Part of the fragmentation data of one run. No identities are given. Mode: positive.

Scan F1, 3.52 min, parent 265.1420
[81.0703,9] [93.0702,11]
[95.0492,12] [95.0858,13]
[97.0650,8] [99.0440,10]
[107.0855,11] [109.0650,10]
[119.0858,9] [121.0649,9]
[121.1012,13] [123.0797,10]
[133.1016,11] [137.0964,11]
[147.0800,10] [149.0964,8]
[205.1234,11] [265.1422,100]

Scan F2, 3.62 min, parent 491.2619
[89.0597,7] [95.9853,6]
[121.1011,10] [125.0960,8]
[126.8991,6] [145.1001,9]
[149.0965,7] [151.0752,8]
[165.0911,6] [335.1463,8]
[335.1837,12] [374.3055,8]
[391.1901,7] [491.2588,100]

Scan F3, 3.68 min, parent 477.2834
[61.9472,50] [81.0700,64]
[85.0648,58] [93.0699,58]
[95.0493,53] [95.0861,61]
[97.0649,60] [99.0438,57]
[99.0803,67] [107.0853,56]
[119.0859,51] [121.1017,58]
[125.0963,100] [135.0810,62]
[145.1009,56] [159.1170,50]
[397.1165,48] [459.2706,63]

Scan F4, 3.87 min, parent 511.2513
[59.0496,12] [70.0656,12]
[78.9497,6] [93.0700,7]
[107.0857,12] [125.0966,9]
[142.9480,7] [147.1166,7]
[151.1120,7] [163.1122,8]
[211.0949,16] [247.0662,7]
[267.1201,20] [323.1473,17]
[382.0458,8] [511.2490,100]

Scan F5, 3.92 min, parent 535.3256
[107.0857,7] [109.0646,6]
[109.1012,9] [123.0424,7]
[141.0655,6] [193.1208,15]
[207.1000,7] [249.1465,7]
[251.1260,16] [272.7148,7]
[309.1667,14] [319.1512,9]
[335.1843,12] [379.2097,15]
[393.1859,10] [419.2441,14]
[477.2455,7] [535.3323,100]

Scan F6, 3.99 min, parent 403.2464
[69.0701,5] [71.0495,5]
[81.0700,10] [87.9708,4]
[95.0857,10] [95.0946,5]
[107.0857,6] [109.0650,7]
[119.0851,6] [125.0964,10]
[147.1164,6] [287.1255,6]
[403.2509,100]

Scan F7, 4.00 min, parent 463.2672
[59.0496,7] [81.0700,7]
[85.0649,7] [93.0696,8]
[107.0856,9] [121.0645,9]
[125.0599,6] [125.0963,18]
[133.1012,8] [147.1168,11]
[153.0908,9] [179.1286,7]
[247.0940,9] [261.1458,11]
[275.1267,9] [321.1649,7]
[454.4164,7] [463.2663,100]

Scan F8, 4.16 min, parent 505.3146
[71.0496,12] [81.0702,10]
[95.0855,12] [105.0701,14]
[107.0858,13] [109.1012,18]
[119.0857,9] [123.0806,10]
[125.0966,13] [127.0747,9]
[127.1119,13] [133.1014,14]
[135.0810,9] [137.0962,9]
[151.1116,8] [163.1119,8]
[228.1337,8] [505.3166,100]

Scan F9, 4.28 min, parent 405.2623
[64.9485,47] [69.0704,46]
[81.0703,63] [95.0497,83]
[97.1010,53] [107.0859,95]
[109.0650,81] [127.1117,83]
[133.1013,100] [149.0954,69]
[153.0906,67] [163.1132,63]

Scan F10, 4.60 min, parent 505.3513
[67.0546,53] [69.0702,49]
[81.0701,80] [89.0598,83]
[93.0699,56] [107.0858,74]
[109.1012,99] [119.0851,46]
[121.1016,52] [125.0963,100]
[127.1118,84] [135.1169,60]
[149.0961,66] [149.1326,50]
[175.1477,48] [193.0859,46]
[317.1727,48] [487.3453,88]

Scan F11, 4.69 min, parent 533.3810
[64.9043,5] [69.0704,5]
[97.1009,6] [125.0962,9]
[133.0644,6] [155.1086,7]
[191.1044,11] [277.1764,6]
[423.7821,6] [492.2625,7]
[533.3804,100]

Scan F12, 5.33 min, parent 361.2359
[67.0769,5] [69.0702,10]
[73.9780,6] [81.0702,6]
[93.0704,7] [95.0857,11]
[107.0861,9] [121.1017,7]
[125.0961,7] [229.1434,6]
[271.9156,8] [337.1783,6]
[361.2363,100]

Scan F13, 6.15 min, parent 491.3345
[57.0704,11] [59.0496,12]
[67.0545,5] [76.0514,5]
[81.0702,11] [89.0597,10]
[93.0698,5] [95.0858,9]
[99.8651,4] [107.0854,10]
[109.1011,9] [125.0958,5]
[133.0856,7] [193.1592,7]
[205.1794,6] [319.2254,5]
[491.3364,100]

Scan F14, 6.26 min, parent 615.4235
[57.0703,7] [63.8951,5]
[71.0859,9] [89.0598,12]
[107.0858,7] [133.0858,11]
[250.2438,7] [278.7979,9]
[321.3607,7] [601.9363,6]
[615.4254,100]

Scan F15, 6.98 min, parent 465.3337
[57.0705,60] [71.0858,31]
[81.0699,53] [89.0597,100]
[95.0856,34] [109.1019,32]
[133.0860,56] [170.2009,33]
[209.1169,81] [449.4240,32]

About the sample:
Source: Homo sapiens
Mass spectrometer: Q Exactive
Sample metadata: method: C18 reverse phase, positive ESI, Q Exactive; time: day 14; treatment: bacteriophage therapy with antibiotics; material: skin swab; extract: ethanol-water (1:1); clinical group: Staphylococcus aureus device infection
Data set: Bacteriophage
Repository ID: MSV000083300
